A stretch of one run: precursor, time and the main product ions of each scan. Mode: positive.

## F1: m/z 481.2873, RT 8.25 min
MAJOR: 481.2831. MINOR: 90.9726, 124.9361, 241.1009, 251.8930, 274.0714, 340.1382, 396.7953, 400.7980, 415.3662, 418.9951, 437.7321, 449.6678, 478.2940.

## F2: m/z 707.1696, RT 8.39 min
MAJOR: 707.1710. MINOR: 101.0989, 166.1253, 168.0630, 175.1330, 223.0683, 225.0713, 233.1781, 268.0005, 271.1540, 285.0076, 291.2165, 297.0826, 301.0805, 303.0991, 355.0761, 359.0293, 360.7510, 446.1270, 447.1128, 467.1855, 588.3207, 599.4785, 628.0782, 694.1127, 703.4890, 704.6479, 705.5165.

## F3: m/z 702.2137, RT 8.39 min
MAJOR: 75.0360, 149.0532, 223.0590, 224.0616, 225.0428, 226.0403, 239.0956, 281.0530, 283.2693, 285.0073, 297.0710, 299.0642, 355.0699, 356.0700, 360.0348, 371.0995, 372.1040, 373.1174, 400.9712, 433.2493, 445.1199, 446.1214, 516.8362, 679.4750, 699.4805, 699.9642. MINOR: 175.1287, 359.2120.

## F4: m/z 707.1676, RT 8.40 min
MAJOR: 707.1692. MINOR: 137.0557, 168.9362, 176.1066, 207.0296, 208.0413, 223.0647, 224.0673, 225.0490, 227.0366, 281.0484, 286.9994, 299.0580, 300.0574, 356.0652, 357.0709, 359.0216, 361.0307, 371.0965, 372.1051, 374.0952, 430.1266, 431.0880, 445.1183, 446.1209, 447.1176, 477.4436, 663.4611.

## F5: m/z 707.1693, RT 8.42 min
MAJOR: 707.1674. MINOR: 89.0583, 125.0512, 164.1190, 174.0419, 174.0658, 175.1344, 225.0578, 228.8975, 229.8268, 257.0284, 263.2165, 282.0484, 284.0316, 297.0794, 299.0844, 301.0552, 344.0197, 358.0497, 371.0962, 372.1001, 373.1015, 449.1259, 505.1060, 509.3470, 539.2896, 696.9220, 704.1317.

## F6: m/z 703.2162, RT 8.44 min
MAJOR: 81.0306, 117.0911, 150.0561, 158.1236, 209.0100, 223.0690, 225.0350, 226.0460, 237.1618, 264.1836, 281.0470, 285.0007, 287.0049, 299.0617, 355.0714, 356.0668, 357.0655, 359.0280, 371.1067, 372.0981, 429.0753, 432.0925, 445.1351, 446.1198, 603.5310, 624.3876, 667.4558, 699.0245.

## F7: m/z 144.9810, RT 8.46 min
MAJOR: 121.9649, 131.9605, 144.9810. MINOR: 103.9463, 129.0642.

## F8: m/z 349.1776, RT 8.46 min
MAJOR: 349.1818. MINOR: 155.0612, 180.8738, 228.8613, 337.9000, 347.1658.

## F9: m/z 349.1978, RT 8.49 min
MAJOR: 143.0555, 159.1159, 249.1306, 304.1505.

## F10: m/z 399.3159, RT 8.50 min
MAJOR: 82.9453, 111.0809, 115.9614, 118.9651, 129.0555, 133.9715, 148.9639, 208.9106, 248.9158, 269.0106, 286.7978, 317.9915, 340.9958, 359.2697, 361.2332, 365.1620, 367.9952, 368.9983, 378.0031, 379.0068, 380.4224, 382.2841, 397.1826, 397.2992.

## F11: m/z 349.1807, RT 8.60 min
MAJOR: 349.1819. MINOR: 114.0628, 178.0065, 253.0365, 333.2067, 347.1962.

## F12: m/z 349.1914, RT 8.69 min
MAJOR: 269.1512, 291.1562, 292.1827, 333.2065.

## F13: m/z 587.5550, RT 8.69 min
MAJOR: 309.3325, 587.5496. MINOR: 81.0265, 113.1341, 139.0727, 153.0806, 160.9725, 166.1264, 180.9204, 191.8985, 257.2351, 266.2069, 271.9624, 292.2947, 296.2675, 309.9540, 310.3018, 342.2210, 349.9594, 358.2303, 365.1985, 414.9489, 437.2216, 456.9849, 476.0053, 494.0018, 529.2036, 532.0199.

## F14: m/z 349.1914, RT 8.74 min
MAJOR: 99.1141, 209.0820, 294.1880, 305.9700.

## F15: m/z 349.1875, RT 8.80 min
MAJOR: 349.1841. MINOR: 132.0536, 226.0972, 248.8767, 289.0965, 303.1483, 319.9612, 320.2307, 332.0655, 347.1825, 347.3484.

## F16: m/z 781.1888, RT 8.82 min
MAJOR: 781.1947. MINOR: 99.0798, 108.0815, 108.0983, 117.0894, 123.0371, 139.0550, 175.1325, 218.1064, 233.1700, 280.1730, 285.0091, 356.0699, 358.0621, 358.7785, 359.0288, 371.1031, 372.1014, 373.0912, 409.2782, 429.0850, 430.0904, 443.0150, 445.1161, 446.1163, 480.0032, 504.1050, 777.2854.

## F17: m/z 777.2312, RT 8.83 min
MAJOR: 115.0763, 117.0895, 193.0780, 215.1504, 233.1578, 233.1801, 242.8923, 267.1761, 281.0475, 285.0148, 291.2157, 299.0670, 355.0725, 371.0962, 372.0986, 373.1024, 430.0930, 438.2920, 439.2464, 445.1266, 449.3096, 505.3299, 581.3541, 612.4433, 648.9196, 661.9393, 763.7217, 773.5114.

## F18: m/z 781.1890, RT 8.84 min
MAJOR: 781.1913. MINOR: 81.0666, 87.0439, 108.0863, 117.0881, 166.1272, 175.1345, 233.1685, 259.0236, 295.2157, 297.0806, 299.0569, 356.0661, 357.0759, 373.2395, 431.2584, 433.1009, 439.7924, 496.8206, 537.3439, 563.3911, 579.1437, 611.4084, 612.8928, 679.4598, 735.9822, 778.2336, 779.2000.

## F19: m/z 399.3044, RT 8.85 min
MAJOR: 399.3075. MINOR: 117.9576, 123.0362, 141.1386, 167.0659, 195.1380, 213.0384, 232.0390, 249.1465, 267.9720, 353.1801, 387.0320.

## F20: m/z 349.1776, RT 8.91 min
MAJOR: 84.0889, 233.1102, 254.1453, 288.1511, 293.0125, 302.0776, 347.1732, 347.2924.

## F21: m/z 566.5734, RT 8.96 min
MAJOR: 282.2792, 283.2761, 299.3046, 310.3096, 311.3168, 566.5724. MINOR: 99.1167, 123.1100, 125.0951, 216.1998, 232.0769, 281.0262, 281.2924, 284.3052, 284.8118, 300.3057, 309.3261, 327.2981, 327.3469, 328.3311, 343.2493, 347.1543, 348.1656, 504.9705, 532.2667, 548.2844, 563.3892, 564.6449.

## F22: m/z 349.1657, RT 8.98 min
MAJOR: 239.1689, 282.0522, 293.1573, 326.8295, 333.1937, 347.1603, 347.2600.

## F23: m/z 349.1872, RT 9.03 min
MAJOR: 347.1824, 349.1838. MINOR: 89.0571, 148.0807, 162.0882, 230.1553, 233.1132, 261.2162, 333.2183.

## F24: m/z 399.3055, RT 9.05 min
MAJOR: 378.0054, 399.3092. MINOR: 107.0813, 111.0789, 125.9904, 131.9798, 184.8870, 190.9001, 209.0795, 216.9288, 229.9246, 231.0662, 234.0827, 269.1453, 279.1534, 310.9516, 313.2487, 315.7904, 343.1163, 356.9984, 377.9698, 387.0027, 397.3037.

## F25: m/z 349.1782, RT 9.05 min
MAJOR: 349.1832. MINOR: 128.9483, 182.8678, 206.8955, 244.2048, 308.1388, 325.8570, 347.2003.

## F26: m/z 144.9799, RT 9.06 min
MAJOR: 121.9653, 128.0685, 131.9584, 144.9798. MINOR: 122.9581, 123.9625.

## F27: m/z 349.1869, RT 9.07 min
MAJOR: 349.1857. MINOR: 139.0725, 203.0798, 225.1049, 240.0334, 249.2566, 293.1338, 347.1309, 347.1737.

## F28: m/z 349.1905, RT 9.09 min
MAJOR: 155.1052, 291.1045, 291.1510, 311.3042, 315.1994, 333.1884.

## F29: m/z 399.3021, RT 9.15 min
MAJOR: 399.3073. MINOR: 200.0813, 203.1030, 238.1113, 247.9335, 269.1336, 333.8319, 333.9258, 354.9424, 358.9935, 381.1554, 397.1627, 397.2943, 397.3256.

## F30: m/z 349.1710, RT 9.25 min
MAJOR: 87.0432, 165.1265, 253.9445, 291.1381, 303.8348, 333.3004, 347.1748, 347.2590.

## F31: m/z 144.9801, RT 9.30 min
MAJOR: 121.9642, 131.9566, 144.9795. MINOR: 85.0387, 85.0639, 114.9501, 116.9540, 117.9621, 124.0071, 124.0486, 133.9335, 133.9588.

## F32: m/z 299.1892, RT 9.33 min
MAJOR: 97.0633, 117.0901, 143.9738, 177.1082, 186.8814, 223.1449, 226.0942, 228.0958, 230.0292, 250.9135, 253.2014, 275.9254, 283.1822.

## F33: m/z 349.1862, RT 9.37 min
MAJOR: 349.1852. MINOR: 81.0687, 151.0885, 217.1143, 226.0407, 235.1125, 289.1377, 306.1862, 327.0572.

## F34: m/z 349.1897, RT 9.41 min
MAJOR: 349.1845. MINOR: 90.9691, 150.0997, 233.1035, 277.1461, 280.1570, 347.1757.

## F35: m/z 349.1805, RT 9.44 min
MAJOR: 349.1833. MINOR: 90.0587, 130.9531, 274.1320, 282.9028, 303.1132, 310.3422, 347.0635, 347.1789, 347.2580.

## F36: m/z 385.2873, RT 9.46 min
MAJOR: 385.2910. MINOR: 135.0789, 179.9841, 251.0055, 310.8066, 331.1413, 356.9490, 361.7809, 383.2709.

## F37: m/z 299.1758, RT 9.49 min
MAJOR: 97.1060, 118.0418, 153.0873, 236.2461, 253.1564, 253.1798, 256.9144, 256.9856, 279.2270, 283.1689.

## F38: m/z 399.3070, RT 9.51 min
MAJOR: 399.3083. MINOR: 115.9613, 133.9735, 148.9578, 151.0264, 158.9608, 165.9075, 190.8968, 215.9959, 217.1074, 228.9784, 233.9760, 235.1286, 245.9774, 263.1261, 311.9281, 315.0889, 339.0861, 347.1742, 348.9855, 369.0295, 378.0062, 384.1510, 387.0060, 396.9974, 397.1712, 397.2318, 397.3201.

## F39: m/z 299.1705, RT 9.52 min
MAJOR: 133.0910, 241.1964, 252.1283, 297.1634, 297.2528.

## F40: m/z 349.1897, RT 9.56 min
MAJOR: 109.1029, 123.0547, 180.1295, 208.1301, 223.0890, 259.0573, 261.1391, 319.1851, 331.2033, 331.2612, 333.2069, 347.1932, 347.2245.

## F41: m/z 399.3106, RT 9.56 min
MAJOR: 107.9669, 115.9343, 115.9619, 117.9602, 165.0038, 182.9727, 188.0071, 191.0997, 217.0678, 232.0556, 267.1112, 269.9185, 311.1450, 331.9589, 339.0714, 351.1471, 356.0057, 368.9406, 377.9984, 393.9659, 397.3004, 397.3344.

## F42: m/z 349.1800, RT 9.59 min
MAJOR: 349.1837. MINOR: 117.0694, 130.0620, 151.1039, 190.0935, 211.0923, 236.8875, 256.8908, 265.1789, 283.9007, 333.2812, 347.1586.

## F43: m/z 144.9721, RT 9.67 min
MAJOR: 121.9646, 131.9601. MINOR: 115.9659, 123.9644, 124.0224.

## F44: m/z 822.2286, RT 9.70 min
MAJOR: 818.5785, 822.2311. MINOR: 99.0797, 101.0970, 115.0752, 117.0897, 157.1193, 166.1289, 173.0781, 175.1324, 195.1506, 233.1783, 245.1615, 260.1785, 273.1836, 291.2156, 316.0482, 364.2438, 656.9621, 776.0090, 818.0853, 818.2227, 819.0909, 819.4277, 819.5881, 820.0944, 820.3899, 820.5851.

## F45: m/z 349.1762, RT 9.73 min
MAJOR: 167.0322, 203.8574, 259.9094, 267.0188, 277.1740, 290.1384, 345.3896, 345.8040, 347.1695.

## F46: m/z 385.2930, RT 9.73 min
MAJOR: 383.2726, 385.2935. MINOR: 123.0415, 165.0163, 177.0843, 177.1349, 190.8988, 247.8676, 304.9901, 311.1468, 321.3299, 327.9102, 338.0392, 369.0972.

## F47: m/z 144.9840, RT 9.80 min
MAJOR: 121.9649. MINOR: 123.9533, 131.9589, 132.9611, 135.9552.

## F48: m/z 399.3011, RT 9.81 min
MAJOR: 399.3026. MINOR: 115.9611, 119.9541, 125.0598, 135.0029, 146.9474, 148.9631, 183.9612, 190.9003, 210.9247, 234.0568, 238.9915, 261.1068, 282.2858, 285.0706, 296.9294, 300.9631, 310.9712, 329.9578, 339.0427, 346.9966, 354.9675, 367.9974, 378.9913, 397.1821, 397.2175, 397.2916, 397.3237.

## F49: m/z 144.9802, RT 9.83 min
MAJOR: 121.9643, 131.9708, 144.9810. MINOR: 103.9523, 116.9687, 119.9708, 122.9670, 123.9663, 135.9693.

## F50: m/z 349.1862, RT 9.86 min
MAJOR: 349.1850. MINOR: 118.9711, 162.8995, 177.0672, 182.0759, 182.1251, 193.0814, 219.1551, 240.9194, 258.0542, 260.9961, 303.2034, 347.0165, 347.1182, 347.1911.

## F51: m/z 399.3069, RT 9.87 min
MAJOR: 399.3102. MINOR: 97.1014, 115.9606, 132.9750, 133.9763, 135.0086, 146.9947, 149.9850, 162.9598, 173.0389, 190.8974, 190.9212, 223.9403, 224.0723, 233.0727, 244.9296, 256.1817, 279.0070, 294.9065, 317.9871, 334.8262, 353.9534, 361.1910, 367.7219, 378.0047, 385.0635, 387.0077, 397.2763.

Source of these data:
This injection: a blank or control run
